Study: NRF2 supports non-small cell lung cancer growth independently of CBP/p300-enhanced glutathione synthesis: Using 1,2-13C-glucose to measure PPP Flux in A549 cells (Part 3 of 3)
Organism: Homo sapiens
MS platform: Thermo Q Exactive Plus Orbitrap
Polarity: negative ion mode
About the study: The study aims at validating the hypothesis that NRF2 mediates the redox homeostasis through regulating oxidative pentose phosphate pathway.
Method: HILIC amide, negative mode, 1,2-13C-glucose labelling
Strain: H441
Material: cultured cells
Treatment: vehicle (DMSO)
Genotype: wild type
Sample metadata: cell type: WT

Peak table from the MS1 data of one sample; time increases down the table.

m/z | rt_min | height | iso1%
244.046 | 3.16 | 4.7e5 | -
267.010 | 3.16 | 4.7e5 | -
235.036 | 3.16 | 4.7e5 | -
164.035 | 3.16 | 4.6e5 | -
114.023 | 3.16 | 4.5e5 | -
243.062 | 3.16 | 4.5e5 | -
242.067 | 3.16 | 4.5e5 | -
173.081 | 3.16 | 4.5e5 | -
183.040 | 3.16 | 4.3e5 | -
147.065 | 3.16 | 4.2e5 | -
168.029 | 3.16 | 4.2e5 | -
182.045 | 3.16 | 4.1e5 | -
233.067 | 3.16 | 3.8e5 | -
96.008 | 3.16 | 3.8e5 | -
82.029 | 3.16 | 3.8e5 | -
180.990 | 3.16 | 3.8e5 | -
243.045 | 3.16 | 3.6e5 | -
205.035 | 3.16 | 3.4e5 | -
362.149 | 3.16 | 3.4e5 | -
154.050 | 3.16 | 3.3e5 | -
96.968 | 3.16 | 2.7e6 | -
115.020 | 3.16 | 1.9e6 | -
215.032 | 3.16 | 1.8e6 | -
217.071 | 3.16 | 1.8e6 | -
158.081 | 3.16 | 1.6e6 | -
249.098 | 3.16 | 1.4e6 | -
286.141 | 3.16 | 1.3e6 | -
115.003 | 3.16 | 1.3e6 | -
117.026 | 3.16 | 1.1e6 | -
231.087 | 3.16 | 9.9e5 | -
217.035 | 3.16 | 9.5e5 | -
174.040 | 3.16 | 9.2e5 | -
213.051 | 3.16 | 9.0e5 | -
237.051 | 3.16 | 9.0e5 | -
243.099 | 3.16 | 8.7e5 | -
200.056 | 3.16 | 8.6e5 | -
142.014 | 3.16 | 8.5e5 | -
272.072 | 3.16 | 8.4e5 | -
152.883 | 3.16 | 7.9e5 | -
150.886 | 3.16 | 7.6e5 | -
160.024 | 3.16 | 6.9e5 | -
232.119 | 3.16 | 6.4e5 | -
110.975 | 3.16 | 6.4e5 | -
205.071 | 3.16 | 6.3e5 | -
139.050 | 3.16 | 6.0e5 | -
293.091 | 3.16 | 5.6e5 | -
279.093 | 3.16 | 5.4e5 | -
213.016 | 3.16 | 5.2e5 | -
167.045 | 3.16 | 5.1e5 | -
119.034 | 3.16 | 5.0e5 | -
251.005 | 3.16 | 4.9e5 | -
346.105 | 3.16 | 4.9e5 | -
94.029 | 3.16 | 4.8e5 | -
167.996 | 3.16 | 4.8e5 | -
181.025 | 3.16 | 4.7e5 | -
192.998 | 3.16 | 4.2e5 | -
177.040 | 3.16 | 4.1e5 | -
231.051 | 3.16 | 4.1e5 | -
300.040 | 3.16 | 4.0e5 | -
143.070 | 3.16 | 3.9e5 | -
199.036 | 3.16 | 3.9e5 | -
99.019 | 3.16 | 3.9e5 | -
147.029 | 3.16 | 3.8e5 | -
198.040 | 3.16 | 3.8e5 | -
398.105 | 3.16 | 3.6e5 | -
195.041 | 3.16 | 3.6e5 | -
182.020 | 3.16 | 3.6e5 | -
156.066 | 3.16 | 3.6e5 | -
165.019 | 3.16 | 3.4e5 | -
247.082 | 3.16 | 3.4e5 | -
244.094 | 3.16 | 3.3e5 | -
143.045 | 3.16 | 3.3e5 | -
111.008 | 3.16 | 3.3e5 | -
208.934 | 3.16 | 4.2e6 | -
270.075 | 3.16 | 3.2e6 | -
303.003 | 3.16 | 3.1e6 | -
285.009 | 3.16 | 1.6e6 | -
215.067 | 3.16 | 1.5e6 | -
103.039 | 3.16 | 1.5e6 | -
235.045 | 3.16 | 1.4e6 | -
116.983 | 3.16 | 1.2e6 | -
190.965 | 3.16 | 1.2e6 | -
270.976 | 3.16 | 1.1e6 | -
125.899 | 3.16 | 9.8e5 | -
265.066 | 3.16 | 9.5e5 | -
201.088 | 3.16 | 9.2e5 | -
224.018 | 3.16 | 9.1e5 | -
272.983 | 3.16 | 7.9e5 | -
244.119 | 3.16 | 7.7e5 | -
150.041 | 3.16 | 7.3e5 | -
155.045 | 3.16 | 6.8e5 | -
99.956 | 3.16 | 6.7e5 | -
229.083 | 3.16 | 6.6e5 | -
142.050 | 3.16 | 6.3e5 | -
132.945 | 3.16 | 6.1e5 | -
220.028 | 3.16 | 5.8e5 | -
214.072 | 3.16 | 5.7e5 | -
195.017 | 3.16 | 5.4e5 | -
219.041 | 3.16 | 5.4e5 | -
73.028 | 3.16 | 5.4e5 | -
258.135 | 3.16 | 5.3e5 | -
122.975 | 3.16 | 5.0e5 | -
74.024 | 3.16 | 4.4e5 | -
102.018 | 3.16 | 4.2e5 | -
199.061 | 3.16 | 4.0e5 | -
210.842 | 3.16 | 3.9e5 | -
272.035 | 3.16 | 3.7e5 | -
277.074 | 3.16 | 3.5e5 | -
204.051 | 3.16 | 3.5e5 | -
260.151 | 3.16 | 3.3e5 | -
123.901 | 3.17 | 3.7e6 | -
526.350 | 3.17 | 3.4e6 | 33
202.108 | 3.17 | 1.9e6 | -
210.931 | 3.17 | 1.8e6 | -
185.045 | 3.17 | 1.7e6 | -
169.833 | 3.17 | 1.7e6 | -
348.870 | 3.17 | 1.2e6 | -
167.836 | 3.17 | 1.2e6 | -
346.872 | 3.17 | 1.2e6 | -
303.013 | 3.17 | 1.0e6 | -
82.953 | 3.17 | 9.8e5 | -
270.058 | 3.17 | 9.2e5 | -
270.798 | 3.17 | 7.9e5 | -
171.831 | 3.17 | 7.2e5 | -
266.804 | 3.17 | 6.9e5 | -
132.899 | 3.17 | 6.7e5 | -
269.055 | 3.17 | 6.5e5 | -
136.060 | 3.17 | 6.2e5 | -
217.029 | 3.17 | 6.0e5 | -
275.036 | 3.17 | 5.9e5 | -
371.105 | 3.17 | 5.8e5 | -
95.951 | 3.17 | 5.7e5 | -
134.896 | 3.17 | 5.7e5 | -
173.056 | 3.17 | 4.7e5 | -
348.133 | 3.17 | 4.6e5 | -
112.954 | 3.17 | 4.2e5 | -
272.055 | 3.17 | 4.2e5 | -
170.023 | 3.17 | 3.9e5 | -
257.151 | 3.17 | 3.9e5 | -
297.280 | 3.17 | 3.7e5 | -
114.935 | 3.17 | 1.6e6 | -
373.235 | 3.17 | 1.5e6 | -
268.801 | 3.17 | 1.1e6 | -
294.032 | 3.17 | 9.4e5 | -
315.193 | 3.17 | 8.1e5 | -
135.970 | 3.17 | 6.7e5 | -
118.968 | 3.17 | 5.9e5 | -
217.108 | 3.17 | 5.8e5 | -
256.236 | 3.17 | 5.8e5 | -
297.032 | 3.17 | 5.7e5 | -
286.051 | 3.17 | 5.3e5 | -
173.003 | 3.17 | 4.8e5 | -
326.760 | 3.17 | 4.6e5 | -
272.795 | 3.17 | 3.8e5 | -
273.068 | 3.17 | 3.7e5 | -
84.950 | 3.17 | 3.4e5 | -
401.078 | 3.17 | 3.4e5 | -
116.971 | 3.18 | 2.3e6 | -
283.264 | 3.18 | 1.4e6 | -
97.065 | 3.18 | 3.7e5 | -
125.899 | 3.18 | 1.3e6 | -
194.905 | 3.18 | 8.6e5 | -
112.984 | 3.18 | 5.1e5 | -
103.002 | 3.19 | 4.1e6 | -
116.927 | 3.19 | 1.7e6 | -
173.033 | 3.19 | 2.9e6 | 9
155.001 | 3.19 | 1.5e6 | -
119.016 | 3.19 | 5.3e5 | -
179.055 | 3.19 | 5.2e5 | -
150.986 | 3.19 | 5.0e5 | -
269.249 | 3.19 | 4.7e5 | -
101.060 | 3.19 | 3.6e5 | -
61.017 | 3.20 | 4.9e6 | -
61.987 | 3.20 | 2.4e6 | -
255.233 | 3.20 | 2.3e6 | -
146.982 | 3.20 | 2.3e6 | -
212.979 | 3.20 | 2.2e6 | -
148.989 | 3.20 | 1.7e6 | -
146.965 | 3.20 | 9.7e5 | -
127.896 | 3.20 | 5.4e5 | -
119.946 | 3.20 | 4.6e5 | -
284.268 | 3.20 | 3.7e5 | -
96.968 | 3.21 | 7.8e5 | -
187.048 | 3.21 | 4.2e5 | -
156.990 | 3.21 | 3.7e5 | -
144.102 | 3.21 | 5.7e5 | -
125.899 | 3.22 | 1.1e6 | -
148.979 | 3.22 | 8.7e5 | -
243.968 | 3.23 | 3.9e5 | -
123.901 | 3.23 | 2.7e6 | -
248.986 | 3.23 | 3.3e5 | -
229.155 | 3.24 | 8.2e5 | 15
91.002 | 3.25 | 1.3e6 | -
123.901 | 3.25 | 2.7e6 | -
125.899 | 3.25 | 1.1e6 | 12
114.935 | 3.25 | 3.0e6 | -
65.013 | 3.25 | 2.0e6 | -
116.933 | 3.26 | 1.5e6 | -
91.027 | 3.26 | 1.2e6 | -
102.956 | 3.26 | 4.1e5 | -
